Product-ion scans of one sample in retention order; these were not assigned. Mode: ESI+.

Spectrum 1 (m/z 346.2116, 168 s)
>50% at m/z 344.1924.
15-50% at m/z 124.0748.
<15% at m/z 84.0775,122.0939,126.0898,150.0889,151.0941,152.1067,176.1053,178.1190,202.1031,261.1601.

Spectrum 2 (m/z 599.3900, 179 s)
>50% at m/z 102.0904,599.3903.
15-50% at m/z 216.1230,298.2006,385.2726.
<15% at m/z 123.1151,184.1689,302.1994,416.2330,467.3464.

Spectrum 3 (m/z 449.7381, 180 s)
>50% at m/z 120.0798.
15-50% at m/z 191.1160,446.2608.
<15% at m/z 121.0845,129.1018,130.0882,147.1110,159.0787,160.0783,171.1111,181.0953,199.1070,207.1118,219.1129,230.1463,248.1613,283.1449,288.1252,349.2099,359.1804,428.2507,447.1865,447.2595.

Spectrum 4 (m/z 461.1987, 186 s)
>50% at m/z 461.1989.
<15% at m/z 246.1314,285.1302,459.1797.

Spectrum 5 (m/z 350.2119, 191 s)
>50% at m/z 202.1092.
15-50% at m/z 123.1182,145.0506,216.1255.
<15% at m/z 81.0706,84.0826,95.0878,99.0457,101.0246,102.0933,115.0396,124.1222,126.0574,140.1454,143.0940,146.0580,159.0668,160.0723,162.0788,187.0675,203.1127,216.0844,217.1278,227.1438,228.1260,243.1466,245.1507,250.1610,262.1288,284.1888,299.9036,324.2195.

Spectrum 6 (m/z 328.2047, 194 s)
>50% at m/z 145.0505,202.1102.
15-50% at m/z 123.1177,216.1263.
<15% at m/z 81.0712,84.0793,95.0820,99.0454,101.0242,102.0917,110.0984,115.0404,140.1509,143.0960,146.0551,159.0650,203.1120,215.0258,228.1323,245.1503,251.0424,324.2185.

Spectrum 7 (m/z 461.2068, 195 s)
>50% at m/z 461.2058.
<15% at m/z 123.1179,129.1028,246.1388.

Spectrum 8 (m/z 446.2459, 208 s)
>50% at m/z 150.0908,190.1224.
15-50% at m/z 275.1746.
<15% at m/z 98.0619,105.0684,124.0750,151.0953,209.1244,235.1426,236.1429,237.1350,347.8754.

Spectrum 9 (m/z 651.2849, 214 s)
>50% at m/z 651.2847.
15-50% at m/z 649.2695.
<15% at m/z 120.0789,129.1020.

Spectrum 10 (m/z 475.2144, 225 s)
>50% at m/z 475.2140.
15-50% at m/z 102.0909.
<15% at m/z 84.0820,123.1150,125.0946,202.1053,213.0851,403.1947,404.1954,473.2049,473.2866.

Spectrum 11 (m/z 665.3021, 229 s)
>50% at m/z 665.3022.
15-50% at m/z 663.2814.
<15% at m/z 130.0623,310.6980,328.1512,622.0291.

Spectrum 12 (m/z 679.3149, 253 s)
>50% at m/z 679.3156.
<15% at m/z 86.0969,129.1007.

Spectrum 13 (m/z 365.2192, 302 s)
>50% at m/z 365.2198.
15-50% at m/z 195.1158.
<15% at m/z 145.1005,180.0904,339.2181,363.2031.

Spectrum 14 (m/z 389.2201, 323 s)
>50% at m/z 389.2198.
<15% at m/z 329.8847.

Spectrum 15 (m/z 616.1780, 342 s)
>50% at m/z 616.1780.
15-50% at m/z 557.1635.
<15% at m/z 437.1942,498.1510,555.1682,556.1653,558.1684,559.1701,614.1827.

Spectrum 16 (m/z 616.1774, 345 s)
>50% at m/z 616.1776.
15-50% at m/z 557.1634.
<15% at m/z 498.1532,543.1459,555.1677,556.1708,558.1666,559.1693,614.1828.

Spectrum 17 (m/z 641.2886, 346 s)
>50% at m/z 233.0746,300.1113.
15-50% at m/z 119.0850,166.0379,175.0428,242.0805,367.1494.
<15% at m/z 120.0886,144.0279,153.0311,161.0972,169.0513,178.0561,184.0493,203.0212,211.0639,220.0667,234.0788,236.0881,245.0929,254.0983,257.0324,275.0422,278.0952,301.1140,368.1509,369.1472,379.1098,391.1022,434.1863,434.6866,437.1947,471.1719,489.1769,525.1849,541.1757.

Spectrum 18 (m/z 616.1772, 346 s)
>50% at m/z 616.1776.
15-50% at m/z 557.1641.
<15% at m/z 498.1493,499.1542,543.1481,555.1684,556.1720,558.1664,559.1697,614.1821.

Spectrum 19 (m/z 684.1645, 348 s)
>50% at m/z 521.1411,594.1677,656.1692.
15-50% at m/z 522.1421,595.1742,657.1722.
<15% at m/z 437.1883,438.1994,498.1525,499.1538,519.1473,523.1488,539.1511,540.1509,550.1775,579.1483,592.1830,593.1797,596.1583,612.1781,613.1844,616.1804,638.1594,654.1680,658.1758.

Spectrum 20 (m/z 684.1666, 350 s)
>50% at m/z 521.1403,656.1710,657.1727.
15-50% at m/z 522.1402,579.1415,594.1704,595.1707,612.1808,658.1763.
<15% at m/z 184.0717,437.1960,498.1476,519.1442,535.1499,539.1545,540.1577,550.1788,580.1498,592.1543,593.1630,613.1754,616.1736,638.1612,654.1781,681.4468.

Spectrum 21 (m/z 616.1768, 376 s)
>50% at m/z 616.1771.
15-50% at m/z 557.1639.
<15% at m/z 104.1079,184.0746,540.0175,555.1713,558.1675,559.1705,572.1521,573.1487,614.1843.

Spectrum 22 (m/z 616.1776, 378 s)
>50% at m/z 616.1765.
15-50% at m/z 557.1636.
<15% at m/z 184.0735,539.9973,555.1803,558.1676,559.1716,572.1567,573.1602,614.1801.

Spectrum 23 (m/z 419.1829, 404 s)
>50% at m/z 419.1827.
<15% at m/z 146.9782,161.0951,177.0893,221.0546,285.1055,321.1432,322.1441,341.1768,357.1475,359.1901,365.2076.

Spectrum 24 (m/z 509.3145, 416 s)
>50% at m/z 509.3136.
15-50% at m/z 507.2966.
<15% at m/z 134.0561,155.0153,184.0737,339.2927.

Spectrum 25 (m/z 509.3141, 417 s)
>50% at m/z 509.3134.
<15% at m/z 184.0728,339.2870,506.2956,506.3333,507.3009.

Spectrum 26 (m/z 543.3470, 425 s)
>50% at m/z 487.2793.
15-50% at m/z 104.1062,341.3048,488.2813.
<15% at m/z 86.0958,105.1072,146.9809,184.0737,240.1014,342.3098,443.2524,477.2326,487.1729,489.2794,503.2452,506.3528,513.8053,514.3146,543.3395.

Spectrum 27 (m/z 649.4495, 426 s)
>50% at m/z 649.4501.
15-50% at m/z 184.0727.
<15% at m/z 86.0973,646.4037,647.1934,647.7007.

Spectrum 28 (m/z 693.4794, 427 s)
>50% at m/z 693.4761.
15-50% at m/z 184.0717.
<15% at m/z 104.1078,185.0754,549.4832,550.4934.

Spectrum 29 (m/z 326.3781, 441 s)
>50% at m/z 326.3779.
15-50% at m/z 186.2203.

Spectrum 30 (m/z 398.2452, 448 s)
>50% at m/z 398.2451.
<15% at m/z 180.9540,184.0724,264.2727,337.2027,396.2344.

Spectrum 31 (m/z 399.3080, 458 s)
>50% at m/z 399.3077.
15-50% at m/z 311.2951.
<15% at m/z 124.9971,157.0961,175.0148,184.0735,231.0802,312.2977,313.1895,337.2045.

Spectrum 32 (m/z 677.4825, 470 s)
>50% at m/z 677.4814.
15-50% at m/z 184.0735.

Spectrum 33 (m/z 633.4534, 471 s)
>50% at m/z 633.4562.
<15% at m/z 158.9625,184.0731,373.2186.

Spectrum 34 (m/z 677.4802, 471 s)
>50% at m/z 677.4820.
15-50% at m/z 184.0730.
<15% at m/z 185.0746.

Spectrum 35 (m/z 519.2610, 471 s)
>50% at m/z 519.2629.
15-50% at m/z 307.1118,363.1747.
<15% at m/z 184.0737,251.0473,364.1772,419.2369,517.3711.

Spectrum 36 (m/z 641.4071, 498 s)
>50% at m/z 641.4088.
15-50% at m/z 639.3935.
<15% at m/z 184.0719,283.2632,638.3812.

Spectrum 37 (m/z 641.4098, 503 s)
>50% at m/z 641.4086.
15-50% at m/z 639.3905.
<15% at m/z 184.0715,301.2071,556.3638,638.3778,639.3015.

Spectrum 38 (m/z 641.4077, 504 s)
>50% at m/z 641.4089.
15-50% at m/z 639.3908.
<15% at m/z 283.2672,638.3825,639.3340.

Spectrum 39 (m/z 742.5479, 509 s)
>50% at m/z 184.0723,601.5171.
15-50% at m/z 602.5212.
<15% at m/z 83.0858,86.0976,109.1004,120.9634,123.1153,124.9985,135.1146,146.9810,149.1310,164.0078,185.0766,263.2414,265.2516,279.2660,306.2778,463.2182,535.4651,537.5254,558.4540,583.5063,599.5056,600.5129,603.5267,604.5329,605.4932,605.5533,681.4731,682.4775,683.4971,684.4898,703.4713,704.4688,740.5269.

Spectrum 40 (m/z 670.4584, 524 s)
>50% at m/z 670.4582.
15-50% at m/z 311.2586.
<15% at m/z 184.0692,284.2653,533.5065,667.4229,668.4309.

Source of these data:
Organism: Mus musculus
Mass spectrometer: impact
Study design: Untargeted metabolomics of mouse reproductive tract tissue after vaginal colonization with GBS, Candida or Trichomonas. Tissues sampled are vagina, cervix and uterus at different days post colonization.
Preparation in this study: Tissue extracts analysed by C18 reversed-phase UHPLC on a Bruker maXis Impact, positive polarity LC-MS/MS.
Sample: treatment: Candida colonization; method: C18 RP-UHPLC positive maXis Impact; material: cervix
